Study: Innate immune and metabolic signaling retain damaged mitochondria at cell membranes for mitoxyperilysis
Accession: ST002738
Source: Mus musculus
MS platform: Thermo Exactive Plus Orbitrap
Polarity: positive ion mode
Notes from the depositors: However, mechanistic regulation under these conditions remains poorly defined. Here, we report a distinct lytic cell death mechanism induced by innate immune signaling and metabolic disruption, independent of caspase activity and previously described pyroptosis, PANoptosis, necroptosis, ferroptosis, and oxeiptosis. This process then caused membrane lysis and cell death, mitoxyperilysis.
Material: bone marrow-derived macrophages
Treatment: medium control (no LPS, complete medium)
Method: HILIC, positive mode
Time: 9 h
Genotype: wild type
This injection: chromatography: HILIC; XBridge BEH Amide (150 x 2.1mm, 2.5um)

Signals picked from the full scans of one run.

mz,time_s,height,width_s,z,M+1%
235.1687,241,3.2e5,44,-,-
151.0752,241,3.0e5,25,-,-
207.1741,241,3.0e5,9,-,-
209.1159,241,2.8e5,18,-,-
74.0796,241,2.5e5,92,-,-
249.1844,241,2.5e5,21,-,-
264.1799,244,2.3e6,12,-,-
359.2029,244,1.9e6,14,1,16
354.2475,244,1.8e6,14,1,19
312.2888,244,1.0e6,9,-,-
123.1166,244,9.5e5,23,-,-
225.1481,244,9.2e5,9,-,-
337.2210,244,6.9e5,11,-,-
301.1975,244,6.5e5,9,-,-
167.1065,244,6.1e5,25,-,-
279.2157,244,6.1e5,9,-,-
239.1635,244,6.0e5,21,-,-
452.3935,244,5.8e5,9,-,-
141.1272,244,4.1e5,14,-,-
211.1689,244,3.7e5,18,-,-
151.1480,244,3.4e5,48,-,-
147.1166,244,3.4e5,39,-,-
169.0854,244,2.5e5,14,-,-
117.0909,246,2.0e6,11,-,-
205.1432,246,1.7e6,9,-,-
172.1694,246,1.4e6,9,-,-
438.3779,246,1.4e6,9,-,-
199.1304,246,1.3e6,14,-,-
271.1145,246,1.2e6,9,-,-
211.1325,246,1.2e6,11,-,-
175.1327,246,1.1e6,9,-,-
345.1873,246,8.4e5,18,-,-
197.1534,246,6.5e5,35,-,-
257.0990,246,5.5e5,11,-,-
332.2421,246,4.4e5,14,-,-
237.1457,246,4.3e5,21,-,-
304.2108,246,4.0e5,14,-,-
159.1014,246,2.9e5,11,-,-
317.1350,246,2.7e5,11,-,-
309.1662,246,2.7e5,18,-,-
252.1799,248,2.4e6,9,-,-
238.1643,248,1.9e6,16,-,-
781.9783,248,1.4e6,11,2,71
521.6564,248,1.3e6,11,3,69
640.3906,248,1.1e6,9,2,71
616.0474,248,1.1e6,14,3,121
462.5389,248,9.4e5,11,-,-
462.2882,248,8.2e5,11,-,-
427.2630,248,7.2e5,14,3,72
203.1275,248,7.2e5,14,-,-
391.7444,248,7.2e5,11,-,-
391.4935,248,7.1e5,9,-,-
143.1065,248,6.4e5,44,-,-
533.3339,248,5.4e5,11,-,-
370.2322,248,4.7e5,7,-,-
569.6697,248,4.0e5,9,-,-
72.0682,250,3.3e6,9,-,-
340.2319,250,6.3e5,21,-,-
710.4397,250,5.5e5,14,3,113
239.1251,250,4.7e5,16,-,-
279.1556,250,4.0e5,14,-,-
323.2055,250,2.5e5,14,-,-
460.2532,253,2.9e6,23,1,24
199.0938,253,1.6e6,7,-,-
264.1717,253,1.4e6,11,-,-
127.0752,253,1.1e6,9,-,-
287.1819,253,1.0e6,11,-,-
219.1373,253,5.4e5,11,-,-
183.1378,253,5.3e5,41,-,-
223.1325,253,4.2e5,21,-,-
496.4200,253,4.1e5,9,-,-
73.0648,253,3.8e5,34,-,-
247.1323,253,3.4e5,23,-,-
223.1300,253,3.2e5,18,-,-
177.1087,253,2.9e5,14,-,-
265.1403,253,2.5e5,21,-,-
331.1715,253,2.4e5,9,-,-
74.0600,255,3.4e6,11,-,-
282.1902,255,1.9e6,11,-,-
123.1167,255,1.1e6,32,-,-
229.1406,255,1.0e6,12,-,-
352.2683,255,8.2e5,9,-,-
265.2002,255,8.1e5,16,-,-
318.2264,255,7.7e5,11,-,-
207.1376,255,7.0e5,21,-,-
295.1505,255,6.2e5,12,-,-
295.1898,255,5.4e5,16,-,-
184.1694,255,4.7e5,12,-,-
85.0647,255,4.6e5,53,-,-
163.1478,255,3.8e5,53,-,-
193.1221,255,3.6e5,41,-,-
116.0705,255,3.3e5,11,-,-
191.1792,255,3.2e5,51,-,-
165.1270,255,3.0e5,35,-,-
313.1990,255,2.7e5,12,-,-
169.0856,255,2.5e5,11,-,-
266.1955,257,3.3e6,16,1,11
229.1541,257,1.9e6,12,-,-
151.0977,257,9.4e5,28,-,-
103.0752,257,8.2e5,12,-,-
246.1693,257,7.2e5,18,-,-
223.1688,257,5.3e5,25,-,-
73.0284,257,4.6e5,14,-,-
97.1011,257,4.0e5,43,-,-
269.1741,257,3.7e5,21,-,-
213.1480,257,3.3e5,16,-,-
299.1818,257,3.0e5,21,-,-
86.0837,257,2.4e5,57,-,-
154.1225,260,3.2e6,12,-,-
231.1585,260,3.0e6,9,-,-
187.0963,260,2.2e6,9,-,-
224.1488,260,1.3e6,12,-,-
136.1120,260,9.8e5,9,-,-
227.0885,260,9.7e5,9,-,-
149.0596,260,8.5e5,16,-,-
320.2421,260,4.3e5,16,-,-
153.0907,260,3.9e5,60,-,-
184.1330,260,3.6e5,7,-,-
241.1767,262,2.2e6,7,-,-
119.0854,262,1.2e6,9,-,-
273.1301,262,1.0e6,16,-,-
302.1952,262,9.3e5,12,-,-
320.2058,262,7.0e5,14,-,-
513.8083,262,6.5e5,9,-,-
297.1662,262,5.5e5,14,-,-
233.1167,262,5.1e5,18,-,-
330.2265,262,3.8e5,9,-,-
339.1943,262,3.8e5,9,-,-
165.1270,262,2.9e5,11,-,-
279.1191,262,2.7e5,9,-,-
127.1116,264,1.4e6,11,-,-
121.1011,264,1.3e6,30,-,-
181.1221,264,1.2e6,18,-,-
125.0958,264,8.9e5,32,-,-
102.0548,264,8.4e5,9,-,-
251.1483,264,8.0e5,11,-,-
743.4301,264,7.1e5,9,-,-
239.1636,264,6.0e5,11,-,-
139.0751,264,4.3e5,23,-,-
221.1531,264,4.2e5,37,-,-
179.1428,264,3.3e5,39,-,-
107.9667,264,3.3e5,46,-,-
268.1747,264,3.1e5,23,-,-
161.1323,264,2.8e5,37,-,-
392.2631,264,2.7e5,57,-,-
255.1196,267,3.6e6,9,1,10
315.1768,267,2.3e6,11,-,-
97.0647,267,1.9e6,21,-,-
215.1273,267,1.9e6,11,-,-
298.2003,267,1.6e6,11,-,-
164.1068,267,1.4e6,9,-,-
207.1588,267,1.3e6,9,-,-
173.1171,267,1.2e6,11,-,-
158.0963,267,1.2e6,9,-,-
348.2369,267,1.1e6,16,-,-
139.1116,267,9.5e5,39,-,-
137.0960,267,8.5e5,30,-,-
133.0858,267,7.9e5,11,-,-
171.0990,267,7.4e5,11,-,-
278.1954,267,6.1e5,9,-,-
376.2682,267,5.7e5,21,-,-
325.1609,267,5.3e5,14,-,-
401.1947,267,5.0e5,7,-,-
252.2163,267,4.0e5,14,-,-
423.1766,267,3.9e5,9,-,-
200.1643,267,2.8e5,27,-,-
181.1585,267,2.7e5,51,-,-
215.0886,269,7.7e5,11,-,-
215.1749,269,4.8e5,11,-,-
202.1435,269,4.3e5,18,-,-
102.0912,269,4.3e5,18,-,-
520.8161,269,3.2e5,11,-,-
251.1636,269,3.1e5,14,-,-
311.1454,269,2.4e5,14,-,-
183.1014,271,6.2e5,9,-,-
120.0886,271,4.2e5,16,-,-
567.3624,271,4.1e5,11,-,-
280.2110,274,3.7e6,9,-,-
235.1534,274,3.1e6,9,-,-
133.0646,274,1.9e6,14,-,-
217.1430,274,1.7e6,9,-,-
169.1333,274,6.5e5,9,-,-
336.2369,274,5.8e5,16,-,-
484.4350,274,5.6e5,9,-,-
269.1363,274,5.3e5,16,-,-
216.1590,274,4.2e5,39,-,-
130.1225,274,3.9e5,16,-,-
757.4440,274,3.3e5,9,-,-
187.1438,276,3.3e6,9,-,-
125.0821,276,3.0e6,38,-,-
140.1068,276,1.9e6,9,-,-
301.2112,276,9.9e5,11,-,-
134.0711,276,7.7e5,11,-,-
81.0698,276,7.4e5,21,-,-
866.5514,276,6.4e5,13,2,92
384.2944,276,6.3e5,9,-,-
672.4302,276,5.2e5,9,-,-
166.1086,276,5.1e5,23,-,-
142.0610,276,2.8e5,30,-,-
175.0976,276,2.6e5,36,-,-
